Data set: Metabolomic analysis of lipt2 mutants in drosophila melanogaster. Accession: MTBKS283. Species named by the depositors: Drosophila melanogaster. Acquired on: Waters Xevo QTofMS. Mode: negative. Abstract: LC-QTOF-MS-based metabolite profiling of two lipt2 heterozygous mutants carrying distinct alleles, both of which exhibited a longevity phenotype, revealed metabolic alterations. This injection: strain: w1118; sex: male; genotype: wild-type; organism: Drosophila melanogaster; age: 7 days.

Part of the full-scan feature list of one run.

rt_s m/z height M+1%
344 78.959 4.4e1 -
346 142.969 1.7e1 -
349 606.076 3.3e2 23
349 628.068 3.6e1 -
349 172.832 1.9e1 -
361 156.990 6.8e1 -
361 142.972 1.7e1 -
369 202.987 4.4e1 -
372 173.008 2.6e1 -
385 217.003 1.2e2 -
393 127.001 8.1e1 -
398 142.974 2.5e1 -
401 142.021 1.8e1 -
402 156.990 7.1e1 -
402 119.033 3.7e1 -
406 202.991 3.2e1 -
406 154.084 1.8e1 -
409 426.022 4.8e1 -
409 240.974 1.8e1 -
418 202.988 4.7e1 -
425 154.086 2.0e1 -
425 240.967 1.7e1 -
427 188.974 1.8e1 -
433 142.019 1.9e1 -
435 202.987 4.6e1 -
443 142.019 1.7e1 -
456 142.974 2.4e1 -
465 244.157 2.2e1 -
470 202.986 4.6e1 -
472 142.978 2.4e1 -
472 173.079 1.9e1 -
474 155.070 5.7e1 -
476 244.154 3.4e1 -
485 202.990 4.3e1 -
488 157.086 7.9e1 -
488 119.035 4.5e1 -
488 579.033 2.7e1 -
488 142.975 2.6e1 -
490 264.954 2.5e1 -
493 202.985 4.5e1 -
495 141.016 3.1e2 -
495 202.989 4.2e1 -
495 155.070 2.1e1 -
495 127.001 1.0e2 -
498 156.990 7.8e1 -
498 129.055 1.8e1 -
500 170.085 1.8e1 -
503 482.962 6.6e1 15
504 238.891 1.4e2 -
509 521.984 1.1e2 -
514 142.974 2.2e1 -
514 157.088 1.8e1 -
514 217.003 1.3e2 -
515 112.985 4.2e1 -
519 142.019 2.0e1 -
527 142.019 1.9e1 -
530 603.958 5.5e1 -
530 313.214 4.6e1 -
530 240.969 1.8e1 -
532 505.988 4.4e3 15
532 527.972 1.9e2 15
532 426.024 1.4e2 -
532 532.433 2.8e1 -
533 506.384 2.0e2 -
533 543.945 9.0e1 -
533 524.958 4.5e1 36
533 427.019 2.1e1 -
535 191.019 4.7e1 -
539 618.919 2.9e1 -
539 142.976 1.9e1 -
541 142.972 1.7e1 -
542 203.128 6.3e1 -
542 744.081 4.6e1 -
542 558.895 2.0e1 -
546 119.037 3.7e1 -
547 142.978 2.1e1 -
549 142.021 2.2e1 -
556 217.003 1.4e2 -
559 156.993 6.0e1 -
559 202.987 4.2e1 -
559 505.986 3.5e1 -
564 170.080 2.6e1 -
569 505.993 2.1e1 -
570 142.974 2.5e1 -
572 709.769 3.3e1 -
572 142.020 2.0e1 -
572 283.100 1.9e1 -
575 135.043 3.7e1 -
576 202.987 5.1e1 -
586 156.990 9.5e1 -
587 209.082 3.0e1 -
591 142.020 2.4e1 -
600 142.975 2.9e1 -
608 784.156 2.7e1 -
612 218.006 1.8e1 -
619 119.033 4.7e1 -
619 142.973 2.2e1 -
623 217.003 1.2e2 -
629 142.019 2.0e1 -
631 186.111 2.3e1 -
633 171.103 3.0e1 -
637 202.987 5.2e1 -
641 766.117 4.9e1 -
642 535.569 1.9e1 -
649 217.004 1.0e2 -
654 142.975 3.2e1 -
658 212.979 6.4e1 -
659 168.989 9.3e1 -
660 202.988 3.4e1 -
666 142.019 2.1e1 -
670 341.116 2.5e1 -
670 433.158 1.8e1 -
673 397.312 2.2e1 -
674 808.124 4.9e1 37
675 808.116 5.3e1 -
678 887.406 6.5e1 108
680 217.002 7.8e1 -
681 159.103 2.1e2 13
685 142.016 2.3e1 -
687 127.000 1.2e2 3
691 217.006 6.5e1 -
691 201.111 1.9e1 -
692 217.003 6.3e1 -
694 202.984 2.3e1 -
696 142.977 2.9e1 -
701 142.974 3.3e1 -
703 142.020 2.6e1 -
704 142.977 2.8e1 -
708 119.035 5.2e1 -
711 274.164 3.2e1 -
712 142.023 2.2e1 -
714 142.977 2.6e1 -
717 142.020 2.0e1 -
718 202.985 2.1e1 -
720 142.974 3.1e1 -
723 142.023 2.3e1 -
736 415.160 1.5e2 -
736 391.119 3.3e1 -
737 401.143 1.2e2 -
737 391.113 3.7e1 -
741 156.990 9.5e1 -
750 129.092 1.7e1 -
757 142.019 2.4e1 -
757 156.992 7.5e1 -
758 112.985 7.3e1 -
758 475.210 1.7e1 -
759 217.000 3.1e1 -
761 142.016 2.4e1 -
761 226.142 1.1e2 -
761 73.029 5.4e1 -
761 182.989 2.1e1 -
763 273.053 1.3e2 -
763 242.142 2.6e1 -
763 262.973 2.4e1 -
764 142.978 3.2e1 -
767 200.125 3.0e1 -
768 435.106 1.2e2 -
769 119.035 5.7e1 10
774 142.975 3.8e1 -
778 383.162 2.4e1 -
779 475.198 2.2e1 -
780 185.117 6.7e1 -
785 156.991 9.0e1 -
787 267.101 2.0e2 -
787 96.969 2.9e1 -
797 142.975 3.7e1 -
797 141.093 1.8e1 -
798 272.182 1.7e1 -
799 143.107 7.0e1 -
800 182.989 1.7e1 -
801 208.102 3.6e1 -
801 119.035 5.8e1 -
806 253.142 3.4e1 -
806 182.991 1.8e1 -
810 177.093 2.1e1 -
823 187.133 1.5e3 -
823 143.109 6.1e1 -
823 255.122 4.5e1 -
829 193.086 2.0e3 14
834 239.061 1.9e2 22
834 89.024 2.2e1 -
834 387.193 4.9e1 -
834 293.117 3.3e1 -
835 297.049 2.7e1 -
836 337.288 1.9e1 -
836 397.307 3.4e2 30
836 373.262 3.3e2 24
836 228.159 2.2e1 -
837 383.293 3.6e2 25
838 294.177 3.0e1 -
838 142.976 2.3e1 -
838 300.181 1.3e2 -
838 130.945 2.6e1 -
841 156.989 5.2e1 -
844 511.093 3.5e1 -
845 473.217 1.2e2 -
845 459.204 6.1e1 -
846 213.150 3.7e2 13
846 501.060 2.9e1 -
848 157.123 2.0e2 -
848 449.156 5.6e1 -
848 326.196 9.1e1 17
849 368.972 2.9e1 -
849 575.105 2.2e1 -
850 473.217 8.9e2 30
850 459.201 4.0e2 29
852 142.023 2.7e1 -
852 629.092 1.7e1 -
852 229.010 2.9e1 -
854 215.165 5.7e1 -
855 657.431 9.3e2 -
855 681.427 6.8e1 -
855 311.219 3.6e1 -
855 328.211 6.0e3 26
856 314.197 4.3e2 -
856 360.230 7.0e1 -
857 171.139 2.2e2 13
857 336.229 1.4e2 -
857 313.079 1.3e2 -
857 397.306 4.5e1 -
858 112.986 1.2e2 -
858 420.291 5.1e1 -
859 335.211 1.0e2 -
859 299.234 5.9e1 -
859 233.155 3.5e1 -
860 354.227 2.4e3 24
860 342.230 1.7e2 -
861 340.214 2.1e2 -
862 269.211 3.5e1 -
862 486.341 2.2e1 -
862 315.257 1.8e2 -
862 185.156 4.1e1 -
862 182.987 4.1e1 -
862 271.224 3.5e1 -
862 131.947 3.1e1 -
864 265.148 1.9e2 -
864 438.245 5.5e1 -
864 142.019 3.2e1 -
865 356.243 4.2e3 -
865 357.251 1.1e3 -
865 713.499 5.3e2 -
865 456.169 3.0e2 -
866 342.228 2.3e3 22
866 295.228 9.8e1 -
866 134.892 2.9e1 -
866 410.217 2.7e1 -
866 393.237 2.4e1 -
866 297.244 1.1e3 21
867 382.260 1.3e3 25
867 333.220 1.2e2 12
867 407.257 1.0e2 -
867 593.275 7.4e1 -
867 417.287 5.7e1 -
867 128.952 3.0e1 -
868 223.171 2.2e1 -
869 369.253 4.7e1 -
869 570.277 4.5e1 -
870 408.274 5.0e3 27
870 199.169 2.9e3 16
870 817.559 5.7e2 49
870 206.164 4.9e1 -
870 421.231 3.5e1 -
871 508.201 5.4e2 40
871 136.887 2.1e1 -
871 595.287 4.0e2 -
872 449.303 3.9e2 -
872 473.349 3.3e2 39
872 325.184 1.2e2 -
872 583.276 2.4e1 -
872 142.022 1.7e1 -
873 384.275 1.9e3 27
873 225.186 2.6e2 -
873 460.337 7.5e1 -
873 545.280 7.5e1 -
873 213.183 4.6e1 -
873 213.187 5.5e1 -
874 424.248 3.3e1 -
875 410.291 2.5e3 28
875 478.278 5.0e1 -
875 200.859 4.9e1 -
875 230.869 4.3e1 -
875 305.215 4.1e1 -
876 597.304 2.3e2 33
876 571.288 4.6e1 -
876 483.270 5.1e1 -
876 552.333 4.5e1 -
877 522.285 9.0e1 -
877 239.205 4.2e1 -
877 283.264 3.5e1 -
878 227.201 1.7e3 16
878 277.218 3.9e2 22
878 564.328 3.0e1 -
879 412.304 3.3e2 -
879 476.278 2.4e2 25
879 624.333 2.4e1 -
879 414.310 2.2e1 -
880 623.340 5.5e1 -
880 695.298 4.6e1 -
880 253.217 1.4e3 19
880 307.228 4.5e2 21
881 599.311 3.3e1 -
882 279.528 2.1e2 -
882 554.347 4.8e1 -
882 361.242 2.3e1 -
883 279.231 4.9e3 26
883 452.278 7.9e2 -
883 241.218 2.7e2 14
883 559.473 2.5e2 -
883 281.244 1.3e2 -
883 413.296 9.3e1 -
883 626.358 2.6e1 -
884 478.293 3.1e2 28
884 897.492 1.7e1 -
885 283.267 9.1e1 -
885 269.241 1.7e1 -
885 511.472 7.6e2 -
885 323.222 1.2e2 -
885 533.458 9.7e1 -
885 98.940 8.6e1 -
885 337.236 8.2e1 -
885 368.257 4.8e1 -
885 847.603 4.8e1 -
885 115.922 2.6e1 -
886 255.232 1.4e4 -
886 256.240 2.6e3 -
886 101.934 1.9e2 -
886 323.219 1.1e2 -
886 128.949 7.5e1 -
886 132.943 6.0e1 -
886 102.932 5.1e1 -
887 281.247 3.9e3 22
887 327.255 8.8e1 -
887 230.871 4.5e1 -
887 611.529 2.9e1 -
887 367.245 2.8e1 -
887 201.858 1.9e1 -
887 391.285 1.1e2 23
887 248.976 3.7e1 -
887 664.390 2.5e1 -
888 269.248 4.6e2 -
888 415.309 5.5e1 -
888 871.476 2.5e1 -
888 392.287 2.3e1 -
889 377.273 5.5e1 -
890 654.392 5.6e1 -
890 480.316 3.9e1 -
890 924.503 2.1e1 -
890 405.303 1.8e1 -
892 679.403 5.4e1 -
892 539.497 3.7e1 -
892 283.264 1.1e4 20
892 100.933 1.5e3 -
892 130.944 1.4e3 14
892 567.535 1.0e3 -
892 351.255 1.5e2 -
892 319.242 1.0e2 -
892 569.549 9.3e1 -
892 102.933 5.7e1 -
892 283.714 4.1e1 -
892 522.321 2.0e1 -
892 115.922 1.8e1 -
893 329.271 2.1e2 32
893 761.506 5.0e1 -
894 777.491 9.3e1 -
895 801.538 7.7e2 45
895 787.520 5.6e2 50
895 459.327 3.8e2 -
895 505.333 9.2e1 31
895 519.354 6.7e1 -
896 592.281 3.3e1 42
897 778.468 4.2e2 43
897 142.020 1.9e1 -
899 311.296 2.6e2 23
899 856.514 7.9e1 -
899 202.859 2.7e1 -
900 803.554 6.2e2 43
900 789.538 4.7e2 45
900 780.487 3.5e2 -
900 875.486 1.7e2 -
900 134.893 6.5e1 -
900 201.861 6.2e1 -
900 730.462 4.2e1 -
901 231.870 5.9e1 -
901 232.868 2.5e1 -
901 719.475 1.9e1 -
901 248.971 1.7e1 -
901 831.502 3.3e2 48
901 198.866 2.9e1 -
902 743.487 4.0e2 -
902 843.419 1.0e2 -
902 459.326 6.3e1 -
902 745.496 6.2e1 -
902 403.340 4.5e1 -
902 256.233 3.2e1 -
903 857.519 4.0e2 -
903 860.517 2.0e1 -
904 769.505 5.0e2 45
904 782.500 2.0e2 52
904 869.432 1.4e2 58
905 807.501 1.9e2 56
